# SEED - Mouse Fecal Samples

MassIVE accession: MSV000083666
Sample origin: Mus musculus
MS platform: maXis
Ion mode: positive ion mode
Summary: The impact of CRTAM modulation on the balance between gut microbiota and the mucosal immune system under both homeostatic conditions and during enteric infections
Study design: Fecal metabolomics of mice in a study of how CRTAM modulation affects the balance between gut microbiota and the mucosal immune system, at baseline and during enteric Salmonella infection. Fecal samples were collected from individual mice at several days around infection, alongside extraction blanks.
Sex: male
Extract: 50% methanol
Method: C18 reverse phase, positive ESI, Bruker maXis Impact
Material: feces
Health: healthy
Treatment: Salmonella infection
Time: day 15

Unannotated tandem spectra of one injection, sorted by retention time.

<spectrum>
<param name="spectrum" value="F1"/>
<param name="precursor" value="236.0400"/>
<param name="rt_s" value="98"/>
<masses>104.049 116.051 134.060 144.045 145.052 162.055 163.056 172.008 174.022 184.009 191.056 192.030 200.002 202.019 206.014 218.013 220.029 224.026</masses>
<heights>5 6 8 27 5 100 4 4 11 6 3 7 5 15 6 4 10 4</heights>
</spectrum>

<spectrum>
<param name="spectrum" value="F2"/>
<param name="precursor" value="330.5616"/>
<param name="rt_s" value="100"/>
<masses>134.060 144.044 162.056 163.060 174.025 184.009 190.053 192.034 200.002 202.018 206.012 208.058 220.030 224.023 236.025 238.042 246.008 247.012 254.034 264.019 282.028 300.040</masses>
<heights>4 8 100 11 7 6 4 7 9 28 6 4 14 4 3 10 31 5 6 30 20 3</heights>
</spectrum>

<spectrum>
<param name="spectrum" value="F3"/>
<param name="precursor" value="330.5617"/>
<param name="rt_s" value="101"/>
<masses>144.043 162.056 163.060 190.054 192.035 199.997 202.018 208.058 210.041 218.012 220.031 224.026 236.026 238.039 239.042 246.009 264.018 282.026 298.121 300.040 316.116</masses>
<heights>17 100 14 8 10 5 32 7 5 6 17 7 6 16 5 34 30 32 11 5 5</heights>
</spectrum>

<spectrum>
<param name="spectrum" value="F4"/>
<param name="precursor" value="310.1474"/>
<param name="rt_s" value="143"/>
<masses>100.022 105.001 146.028 147.030 147.119 221.144 310.148</masses>
<heights>20 15 100 10 8 5 55</heights>
</spectrum>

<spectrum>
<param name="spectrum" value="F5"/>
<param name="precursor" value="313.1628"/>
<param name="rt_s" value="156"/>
<masses>111.057 112.039 124.112 136.037 164.110 171.047 183.099 186.096 193.097 194.099 211.109 212.094 229.050 236.092 237.030 260.097 267.085 293.146 311.161</masses>
<heights>4 10 4 6 4 3 3 3 22 4 22 4 5 11 3 4 4 4 100</heights>
</spectrum>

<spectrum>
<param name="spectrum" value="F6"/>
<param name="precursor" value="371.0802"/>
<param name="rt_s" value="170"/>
<masses>84.083 86.098 89.060 126.066 136.077 166.092 176.082 187.008 188.010 196.146 197.129 205.018 206.021 207.021 214.155 223.029 224.033 241.038 259.049 321.069</masses>
<heights>4 5 2 3 3 3 2 61 3 6 4 100 14 3 3 71 9 38 3 3</heights>
</spectrum>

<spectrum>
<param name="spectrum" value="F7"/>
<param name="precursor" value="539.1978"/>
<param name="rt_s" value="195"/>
<masses>110.073 122.072 123.044 123.079 136.075 137.082 139.097 149.061 159.088 167.095 177.114 206.131 219.130 221.062 271.100 355.101 382.122 390.137 410.117 411.124 494.173 539.196</masses>
<heights>2 61 8 11 2 2 12 4 2 6 2 2 3 2 2 2 3 2 7 3 2 100</heights>
</spectrum>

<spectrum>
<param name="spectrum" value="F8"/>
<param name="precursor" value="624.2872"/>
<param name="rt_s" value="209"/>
<masses>393.973 477.991 540.006 558.018 622.029</masses>
<heights>2 4 11 4 100</heights>
</spectrum>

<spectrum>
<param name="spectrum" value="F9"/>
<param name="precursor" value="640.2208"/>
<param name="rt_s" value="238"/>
<masses>120.081 147.043 159.094 166.087 207.114 274.118 301.153 337.252 368.176 504.225 506.232 524.248 525.241 539.242 540.231 541.234 542.253 543.256 544.250 545.249 560.257 638.290</masses>
<heights>3 3 5 2 2 3 3 3 2 2 9 6 3 3 6 3 100 36 10 2 5 4</heights>
</spectrum>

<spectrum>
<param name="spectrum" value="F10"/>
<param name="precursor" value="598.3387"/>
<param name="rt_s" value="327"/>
<masses>107.086 140.072 142.937 146.060 147.063 153.026 162.055 163.059 180.103 183.117 190.050 191.051 208.061 209.062 310.275 337.258 355.261 423.363 471.250 481.089 578.302 596.315</masses>
<heights>2 5 3 15 4 2 100 12 7 2 43 5 61 11 4 4 11 3 2 3 3 2</heights>
</spectrum>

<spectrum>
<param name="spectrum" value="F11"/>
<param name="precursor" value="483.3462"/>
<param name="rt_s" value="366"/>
<masses>119.087 124.939 135.116 167.979 184.075 198.977 234.997 423.189 424.190 441.200 481.286 483.346</masses>
<heights>2 2 2 2 14 2 3 17 3 2 3 100</heights>
</spectrum>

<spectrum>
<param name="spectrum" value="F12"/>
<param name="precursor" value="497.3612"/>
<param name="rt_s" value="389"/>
<masses>107.084 109.101 119.085 161.133 184.075 189.168 198.975 219.168 231.176 243.211 363.299 407.195 495.311 497.361</masses>
<heights>5 8 6 6 14 5 12 6 6 4 5 11 10 100</heights>
</spectrum>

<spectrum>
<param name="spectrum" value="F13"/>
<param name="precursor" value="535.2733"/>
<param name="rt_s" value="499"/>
<masses>447.218 507.279 508.280 535.274</masses>
<heights>11 14 4 100</heights>
</spectrum>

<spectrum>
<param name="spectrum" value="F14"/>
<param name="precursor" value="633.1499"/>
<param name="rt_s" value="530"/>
<masses>184.889 281.056 311.298 329.240 633.150</masses>
<heights>6 5 6 7 100</heights>
</spectrum>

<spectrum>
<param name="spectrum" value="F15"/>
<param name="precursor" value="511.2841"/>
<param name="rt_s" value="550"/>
<masses>142.940 184.891 197.082 252.880 256.265 283.263 284.265</masses>
<heights>100 15 9 5 26 25 9</heights>
</spectrum>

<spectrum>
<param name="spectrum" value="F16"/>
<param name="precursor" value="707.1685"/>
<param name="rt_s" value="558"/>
<masses>184.074 184.891 200.953 242.849 284.810 401.294 703.541 707.170</masses>
<heights>22 5 5 2 3 2 2 100</heights>
</spectrum>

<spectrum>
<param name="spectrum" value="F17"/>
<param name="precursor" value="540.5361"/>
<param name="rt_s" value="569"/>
<masses>181.083 184.889 200.954 226.952 256.264 257.267 274.277 281.293 282.281 283.267 284.269 284.297 285.298 311.294 312.299 313.309 336.923 537.255 537.343 538.319 538.583 540.534</masses>
<heights>4 13 26 4 66 18 11 4 17 22 13 34 10 59 16 4 4 4 4 5 4 100</heights>
</spectrum>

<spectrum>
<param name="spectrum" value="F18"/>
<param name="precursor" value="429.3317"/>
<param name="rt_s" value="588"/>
<masses>90.977 158.966 184.892 226.952 427.299 429.332</masses>
<heights>14 17 4 10 7 100</heights>
</spectrum>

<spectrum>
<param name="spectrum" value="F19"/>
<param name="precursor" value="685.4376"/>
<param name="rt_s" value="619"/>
<masses>90.978 137.063 158.965 200.952 216.923 218.921 226.951 284.812 342.770 344.870 389.340 618.578 682.468 683.419 683.542 685.434</masses>
<heights>5 4 17 7 29 12 37 5 4 4 4 4 6 6 4 100</heights>
</spectrum>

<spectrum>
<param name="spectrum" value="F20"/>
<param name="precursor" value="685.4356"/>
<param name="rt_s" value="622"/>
<masses>82.946 90.976 158.966 165.093 200.953 216.926 218.922 226.953 682.131 682.464 682.793 683.122 683.431 685.436</masses>
<heights>3 5 9 3 5 12 3 19 7 11 4 3 7 100</heights>
</spectrum>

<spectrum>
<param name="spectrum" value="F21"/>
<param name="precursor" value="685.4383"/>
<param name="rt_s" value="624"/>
<masses>80.949 90.975 158.965 184.889 200.952 216.923 218.923 226.952 282.284 352.815 352.901 619.514 682.128 682.462 682.571 682.792 683.132 683.438 683.552 683.637 685.438</masses>
<heights>7 3 12 3 3 28 10 16 4 3 4 3 10 25 3 9 6 4 3 3 100</heights>
</spectrum>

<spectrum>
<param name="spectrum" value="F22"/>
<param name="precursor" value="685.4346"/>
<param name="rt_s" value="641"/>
<masses>90.977 107.966 137.060 158.965 200.955 206.894 208.886 216.923 217.930 218.922 226.952 295.159 342.869 352.898 683.432 683.475 683.559 685.434</masses>
<heights>3 3 4 9 3 4 3 30 3 9 28 2 2 2 3 2 3 100</heights>
</spectrum>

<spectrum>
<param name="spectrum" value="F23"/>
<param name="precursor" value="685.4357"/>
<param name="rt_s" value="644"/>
<masses>80.948 90.976 158.964 181.086 195.099 216.924 218.920 226.954 243.941 311.291 342.871 655.457 683.465 683.558 685.435</masses>
<heights>2 2 5 2 2 17 7 13 2 2 3 2 3 2 100</heights>
</spectrum>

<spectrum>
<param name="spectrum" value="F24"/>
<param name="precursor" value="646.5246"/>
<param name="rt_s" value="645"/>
<masses>90.977 158.964 200.954 204.102 216.922 218.920 226.954 232.133 233.137 237.115 311.141 315.200 442.294 465.252 643.428 643.564 643.617 644.491 646.527</masses>
<heights>9 8 6 19 13 9 11 100 17 6 6 6 5 5 4 5 8 5 7</heights>
</spectrum>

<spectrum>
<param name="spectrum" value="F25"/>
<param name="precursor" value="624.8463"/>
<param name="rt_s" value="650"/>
<masses>158.963 216.923 218.922 226.952 393.971 455.990 475.992 477.993 540.007 558.018 622.029 623.032</masses>
<heights>4 6 2 11 3 3 4 4 12 3 100 19</heights>
</spectrum>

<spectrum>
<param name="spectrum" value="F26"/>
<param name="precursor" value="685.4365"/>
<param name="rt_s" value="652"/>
<masses>226.952 685.436</masses>
<heights>1 100</heights>
</spectrum>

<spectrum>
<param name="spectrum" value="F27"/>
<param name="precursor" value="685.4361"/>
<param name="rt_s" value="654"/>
<masses>685.436</masses>
<heights>100</heights>
</spectrum>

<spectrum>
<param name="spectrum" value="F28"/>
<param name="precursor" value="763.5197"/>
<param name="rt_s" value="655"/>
<masses>90.978 98.072 101.072 102.075 158.964 216.925 218.922 226.951 352.900 420.886</masses>
<heights>2 3 100 10 5 10 4 20 5 3</heights>
</spectrum>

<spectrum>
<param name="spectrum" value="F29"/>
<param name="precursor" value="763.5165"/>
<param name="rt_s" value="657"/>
<masses>80.948 90.977 101.072 102.077 158.964 200.954 216.922 218.919 226.952 294.939 352.898 354.897 362.930 420.881 422.884 706.630 707.636 761.606</masses>
<heights>3 5 100 6 14 6 21 6 59 7 18 10 5 3 8 6 3 5</heights>
</spectrum>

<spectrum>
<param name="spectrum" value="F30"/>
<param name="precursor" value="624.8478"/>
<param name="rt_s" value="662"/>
<masses>90.978 158.964 216.922 218.920 226.952 393.973 455.991 477.992 540.003 558.013 567.468 621.505 622.028 623.032</masses>
<heights>3 5 6 2 13 4 2 3 11 3 2 2 100 18</heights>
</spectrum>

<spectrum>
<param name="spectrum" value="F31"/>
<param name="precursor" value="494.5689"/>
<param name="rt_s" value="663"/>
<masses>90.978 123.043 158.965 191.070 216.923 221.114 226.952 237.110 435.218 494.566</masses>
<heights>29 5 58 4 6 5 29 12 5 100</heights>
</spectrum>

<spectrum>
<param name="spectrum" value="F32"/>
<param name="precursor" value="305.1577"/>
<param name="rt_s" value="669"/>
<masses>91.054 212.236 249.110 303.146 305.158</masses>
<heights>8 10 10 5 100</heights>
</spectrum>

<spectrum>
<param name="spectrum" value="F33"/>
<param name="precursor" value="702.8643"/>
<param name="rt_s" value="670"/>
<masses>90.977 158.965 200.951 226.952 227.956 237.104 294.937 295.936 336.932 362.927 430.917 699.517 699.565 699.641 700.625</masses>
<heights>4 22 3 100 6 3 6 2 3 13 5 2 2 3 2</heights>
</spectrum>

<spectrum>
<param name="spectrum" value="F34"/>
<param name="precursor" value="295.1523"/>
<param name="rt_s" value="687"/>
<masses>90.978 158.965 161.019 179.069 195.100 226.951 235.096 237.110 238.118 275.164</masses>
<heights>100 25 4 12 5 7 10 18 5 4</heights>
</spectrum>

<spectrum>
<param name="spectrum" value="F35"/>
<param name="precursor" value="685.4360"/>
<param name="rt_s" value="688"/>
<masses>158.964 162.997 197.082 216.924 218.920 226.952 251.126 311.292 315.193 351.142 626.586 683.398 683.444 683.556 683.618 685.436</masses>
<heights>4 1 1 4 1 4 1 1 1 1 1 1 2 1 2 100</heights>
</spectrum>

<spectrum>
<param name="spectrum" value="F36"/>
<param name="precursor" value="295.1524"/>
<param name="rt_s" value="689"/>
<masses>90.977 158.965 179.069 195.101 221.117 226.952 235.097 237.107 238.112 293.142 293.174 295.152</masses>
<heights>100 42 14 14 6 7 8 16 6 9 5 7</heights>
</spectrum>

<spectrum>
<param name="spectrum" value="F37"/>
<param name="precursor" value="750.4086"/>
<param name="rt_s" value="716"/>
<masses>135.003 158.965 200.953 216.924 226.953 237.109 295.149 352.893 361.136 371.842 693.335 709.378 710.385 711.381 712.386 713.378 747.485</masses>
<heights>3 12 6 11 28 4 3 4 3 3 3 100 45 43 17 4 3</heights>
</spectrum>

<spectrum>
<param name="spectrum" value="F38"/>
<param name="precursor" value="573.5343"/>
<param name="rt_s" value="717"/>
<masses>90.977 123.042 158.963 175.038 179.071 181.085 193.085 226.950 237.110 305.215 439.201 571.244 573.534</masses>
<heights>5 6 7 5 5 5 6 6 9 6 5 5 100</heights>
</spectrum>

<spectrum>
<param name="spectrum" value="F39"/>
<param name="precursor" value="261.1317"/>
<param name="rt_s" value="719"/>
<masses>147.081 161.097 261.131</masses>
<heights>5 5 100</heights>
</spectrum>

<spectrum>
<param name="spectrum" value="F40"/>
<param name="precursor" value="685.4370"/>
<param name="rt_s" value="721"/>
<masses>137.058 158.966 211.091 216.923 218.923 226.952 293.138 311.179 323.137 683.442 683.509 683.629 685.437</masses>
<heights>2 7 2 6 4 14 1 2 2 4 2 4 100</heights>
</spectrum>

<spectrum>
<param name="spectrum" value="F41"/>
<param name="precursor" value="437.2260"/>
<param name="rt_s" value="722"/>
<masses>80.949 82.950 90.977 107.966 137.096 162.998 165.056 193.083 195.099 216.926 237.121 295.153 367.197 435.188 435.301</masses>
<heights>61 51 100 80 45 71 44 56 51 62 46 70 44 77 55</heights>
</spectrum>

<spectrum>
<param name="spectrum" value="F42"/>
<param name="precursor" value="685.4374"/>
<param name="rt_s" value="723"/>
<masses>80.948 90.977 107.968 158.964 216.923 218.923 226.952 243.942 683.627 685.437</masses>
<heights>2 6 3 11 16 5 19 3 3 100</heights>
</spectrum>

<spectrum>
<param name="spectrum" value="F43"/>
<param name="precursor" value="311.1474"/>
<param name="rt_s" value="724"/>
<masses>90.978 107.968 237.113 309.145 309.328</masses>
<heights>100 32 47 31 86</heights>
</spectrum>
